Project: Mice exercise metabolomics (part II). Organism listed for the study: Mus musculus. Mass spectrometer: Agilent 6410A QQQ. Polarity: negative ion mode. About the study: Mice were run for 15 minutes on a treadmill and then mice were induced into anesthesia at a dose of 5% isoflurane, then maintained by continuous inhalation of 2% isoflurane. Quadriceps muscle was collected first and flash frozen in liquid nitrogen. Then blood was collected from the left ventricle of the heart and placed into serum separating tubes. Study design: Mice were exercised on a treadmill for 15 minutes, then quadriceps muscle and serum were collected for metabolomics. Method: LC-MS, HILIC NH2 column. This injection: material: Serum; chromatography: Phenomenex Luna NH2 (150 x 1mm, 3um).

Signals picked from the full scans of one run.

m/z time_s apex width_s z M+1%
187.098 167 1.3e3 13 - -
94.985 167 1.2e3 24 - -
210.917 167 1.2e3 21 - -
254.963 167 1.1e3 20 - -
253.039 168 2.5e3 22 - -
389.193 168 2.1e3 48 - -
433.227 168 1.6e3 22 - -
299.159 168 1.6e3 9 - -
552.283 168 1.3e3 11 - -
451.237 168 1.1e3 28 - -
199.101 168 1.1e3 12 - -
253.042 169 2.4e3 18 - -
241.112 169 2.0e3 6 - -
347.179 169 1.9e3 14 - -
407.206 169 1.4e3 17 - -
211.138 169 1.3e3 9 - -
585.337 169 1.2e3 17 - -
239.087 169 1.1e3 9 - -
129.094 170 3.1e3 24 - -
271.098 170 2.1e3 14 - -
333.166 170 1.8e3 10 - -
669.460 170 1.8e3 12 1 39
185.088 170 1.7e3 23 - -
449.242 170 1.6e3 12 - -
273.139 170 1.5e3 15 - -
461.251 170 1.4e3 10 - -
445.229 170 1.3e3 6 - -
535.294 170 1.1e3 12 - -
176.048 171 3.6e3 21 - -
199.173 171 2.5e3 23 - -
761.574 171 2.2e3 10 - -
347.174 171 1.8e3 13 - -
297.251 171 1.5e3 11 - -
804.580 171 1.3e3 15 - -
225.170 171 1.0e3 6 - -
866.563 172 3.8e3 15 - -
751.573 172 3.2e3 12 1 50
867.541 172 3.0e3 4 1 58
735.573 172 2.3e3 13 1 63
287.160 172 2.1e3 17 - -
